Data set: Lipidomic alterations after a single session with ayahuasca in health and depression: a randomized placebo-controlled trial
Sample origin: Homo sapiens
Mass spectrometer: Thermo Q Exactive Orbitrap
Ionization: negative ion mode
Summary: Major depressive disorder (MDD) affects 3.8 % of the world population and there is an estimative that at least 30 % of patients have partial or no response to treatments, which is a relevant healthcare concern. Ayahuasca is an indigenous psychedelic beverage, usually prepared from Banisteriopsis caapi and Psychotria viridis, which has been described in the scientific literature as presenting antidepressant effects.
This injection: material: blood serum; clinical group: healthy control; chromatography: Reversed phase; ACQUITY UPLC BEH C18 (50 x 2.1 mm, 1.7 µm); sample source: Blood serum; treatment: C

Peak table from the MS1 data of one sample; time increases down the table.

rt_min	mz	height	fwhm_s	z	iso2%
1.07	213.113	7.5e4	32	-	-
1.07	452.072	7.2e4	25	-	-
1.08	146.025	2.5e5	10	-	-
1.08	146.971	1.5e5	16	-	-
1.08	477.213	1.1e5	5	-	-
1.08	898.579	7.8e4	21	-	-
1.08	214.968	7.5e4	67	-	-
1.09	478.934	1.8e5	34	-	-
1.09	256.958	1.7e5	27	-	-
1.09	556.856	1.4e5	24	-	-
1.09	353.200	1.1e5	4	-	-
1.09	283.155	6.8e4	6	-	-
1.10	165.041	1.3e5	8	-	-
1.10	654.808	1.2e5	31	-	-
1.10	158.061	1.1e5	5	-	-
1.10	285.086	1.1e5	7	-	-
1.10	357.192	9.2e4	17	-	-
1.10	172.950	8.1e4	4	-	-
1.10	421.224	6.9e4	4	-	-
1.12	139.023	7.4e4	30	-	-
1.12	146.919	7.3e4	13	-	-
1.12	616.823	7.0e4	13	-	-
1.13	140.973	2.1e5	15	-	-
1.13	397.225	7.9e4	6	-	-
1.14	144.028	2.5e5	13	-	-
1.14	212.090	2.0e5	9	-	-
1.14	356.976	1.4e5	18	-	-
1.14	376.891	1.4e5	74	-	-
1.14	246.075	1.0e5	7	-	-
1.14	436.858	9.7e4	28	-	-
1.14	172.950	9.1e4	16	-	-
1.14	494.828	8.8e4	65	-	-
1.14	337.965	7.7e4	13	-	-
1.14	199.053	7.6e4	29	-	-
1.15	116.072	2.3e5	10	-	-
1.15	534.820	1.1e5	19	-	-
1.15	452.872	8.3e4	15	-	-
1.15	239.096	8.0e4	36	-	-
1.17	474.854	2.1e5	36	-	-
1.17	146.960	1.4e5	26	-	-
1.17	198.075	1.3e5	6	-	-
1.18	433.955	1.4e5	44	-	-
1.18	431.228	8.2e4	35	-	-
1.19	410.162	1.5e5	7	-	-
1.19	407.187	8.7e4	9	-	-
1.20	114.056	1.7e5	5	-	-
1.20	337.236	6.7e4	8	-	-
1.21	141.062	2.1e5	15	-	-
1.21	146.972	1.5e5	30	-	-
1.21	197.155	1.0e5	10	-	-
1.21	294.942	7.4e4	53	-	-
1.23	145.062	4.0e5	12	-	-
1.23	230.039	1.8e5	12	-	-
1.23	243.160	9.4e4	35	-	-
1.23	123.056	7.1e4	37	-	-
1.23	209.067	6.9e4	24	-	-
1.24	445.187	3.4e5	5	1	-
1.24	125.900	1.1e5	9	-	-
1.25	415.887	1.3e5	31	-	-
1.25	227.065	9.3e4	12	-	-
1.25	172.965	8.8e4	22	-	-
1.26	140.973	2.0e5	10	-	-
1.26	136.017	7.8e4	18	-	-
1.29	337.205	8.9e4	5	-	-
1.30	758.046	2.8e5	4	-	-
1.30	141.061	1.9e5	6	-	-
1.30	755.072	1.1e5	4	-	-
1.31	125.900	9.1e4	6	-	-
1.34	357.974	8.8e4	20	-	-
1.34	240.059	7.2e4	7	-	-
1.36	352.938	1.3e5	11	-	-
1.36	374.920	8.6e4	16	-	-
1.37	270.935	1.8e5	18	-	-
1.37	140.972	1.7e5	14	-	-
1.37	424.178	8.9e4	12	-	-
1.39	238.994	1.8e5	15	-	-
1.39	142.975	1.1e5	27	-	-
1.40	330.902	2.0e5	23	-	-
1.40	162.940	1.4e5	8	-	-
1.40	430.861	1.1e5	23	-	-
1.41	320.997	2.8e5	15	-	-
1.41	144.028	2.1e5	25	-	-
1.41	125.900	1.5e5	13	-	-
1.41	408.879	1.1e5	16	-	-
1.41	625.164	9.1e4	4	-	-
1.42	412.905	1.7e5	21	-	-
1.44	689.176	1.7e5	4	-	-
1.44	141.063	1.5e5	10	-	-
1.44	113.061	8.4e4	43	-	-
1.44	434.886	7.8e4	27	-	-
1.45	494.907	6.8e4	19	-	-
1.47	753.188	1.3e5	4	-	-
1.47	172.965	9.7e4	9	-	-
1.47	146.919	7.0e4	15	-	-
1.49	401.218	1.0e5	50	-	-
1.49	537.346	8.3e4	37	-	-
1.49	403.197	6.8e4	5	-	-
1.50	316.924	1.5e5	95	-	-
1.50	275.971	8.2e4	64	-	-
1.50	146.918	7.6e4	33	-	-
1.50	255.124	7.5e4	29	-	-
1.50	512.863	7.0e4	14	-	-
1.51	987.090	8.3e4	6	-	-
1.51	209.067	6.7e4	12	-	-
1.52	139.007	2.3e5	4	-	-
1.52	253.144	6.8e4	34	-	-
1.54	499.171	1.4e5	4	-	-
1.54	172.950	1.0e5	17	-	-
1.54	218.963	1.0e5	61	-	-
1.54	817.201	7.4e4	4	-	-
1.55	469.140	3.4e5	5	1	31
1.55	431.184	1.2e5	4	-	-
1.55	172.965	9.1e4	7	-	-
1.56	146.961	1.1e5	5	-	-
1.56	285.207	7.4e4	31	-	-
1.56	171.066	7.0e4	17	-	-
1.57	293.125	4.2e5	4	-	-
1.57	225.186	1.7e5	8	-	-
1.57	140.973	1.7e5	8	-	-
1.57	234.102	9.9e4	3	-	-
1.60	382.915	6.8e4	7	-	-
1.62	141.062	1.6e5	4	-	-
1.62	451.875	7.1e4	19	-	-
1.63	448.846	9.5e4	16	-	-
1.63	172.950	7.8e4	6	-	-
1.63	387.202	6.9e4	66	-	-
1.65	355.978	4.5e5	66	-	-
1.65	117.056	7.4e4	61	-	-
1.66	172.965	8.8e4	13	-	-
1.66	376.944	7.2e4	28	-	-
1.67	278.000	3.2e5	67	-	-
1.67	146.972	1.5e5	21	-	-
1.68	457.236	9.8e4	6	-	-
1.68	251.148	9.5e4	7	-	-
1.68	136.936	8.1e4	38	-	-
1.68	229.108	7.5e4	13	-	-
1.73	572.805	1.1e5	29	-	-
1.73	236.953	1.0e5	13	-	-
1.74	442.866	1.0e5	20	-	-
1.74	406.936	9.9e4	7	-	-
1.74	412.874	8.5e4	24	-	-
1.76	373.897	1.6e5	25	-	-
1.77	385.970	1.3e5	47	-	-
1.77	436.858	8.4e4	18	-	-
1.77	424.856	7.0e4	17	-	-
1.78	469.885	1.7e5	26	-	-
1.78	172.966	9.7e4	6	-	-
1.81	334.896	1.8e5	28	-	-
1.82	546.259	1.6e5	27	1	-
1.82	433.235	8.7e4	4	-	-
1.82	274.879	7.6e4	20	-	-
1.83	366.886	2.0e5	27	-	-
1.83	233.978	1.6e5	13	-	-
1.83	290.906	6.9e4	47	-	-
1.84	336.894	1.2e5	7	-	-
1.84	470.280	7.4e4	10	-	-
1.84	329.958	7.1e4	6	-	-
1.86	144.028	1.9e5	13	-	-
1.87	146.972	1.4e5	10	-	-
1.87	183.139	6.8e4	5	-	-
1.88	474.908	7.5e4	23	-	-
1.89	148.970	3.1e5	277	-	-
1.89	263.012	2.2e5	5	-	-
1.89	282.948	2.0e5	7	-	-
1.89	147.963	2.0e5	151	-	-
1.89	255.960	1.9e5	89	-	-
1.89	362.982	1.8e5	4	-	-
1.89	556.856	1.7e5	11	1	-
1.89	396.876	1.4e5	15	-	-
1.89	364.951	1.1e5	5	-	-
1.89	176.984	9.0e4	12	-	-
1.89	371.170	7.4e4	19	-	-
1.91	373.010	4.5e5	4	-	-
1.91	440.949	3.9e5	5	-	-
1.91	209.004	3.7e5	6	-	-
1.91	345.015	3.1e5	4	-	-
1.91	551.032	3.1e5	4	-	-
1.91	403.000	2.9e5	5	-	-
1.91	127.996	2.3e5	8	-	-
1.91	463.012	2.2e5	6	-	-
1.91	496.890	2.1e5	7	-	-
1.91	522.952	1.9e5	5	-	-
1.91	280.979	1.6e5	4	-	-
1.91	500.970	1.5e5	4	-	-
1.91	455.013	1.4e5	4	-	-
1.91	238.994	1.4e5	5	-	-
1.91	168.003	9.7e4	4	-	-
1.91	198.975	8.2e4	7	-	-
1.91	427.018	8.1e4	4	-	-
1.91	440.894	7.8e4	4	-	-
1.91	337.236	7.6e4	15	-	-
1.91	416.883	7.5e4	16	-	-
1.91	171.027	7.3e4	6	-	-
1.91	194.988	7.2e4	6	-	-
1.92	418.967	4.0e5	7	-	-
1.92	320.997	3.4e5	7	-	-
1.92	197.963	3.2e5	10	-	-
1.92	500.916	2.5e5	5	-	-
1.92	181.009	1.9e5	6	-	-
1.92	194.940	1.8e5	10	-	-
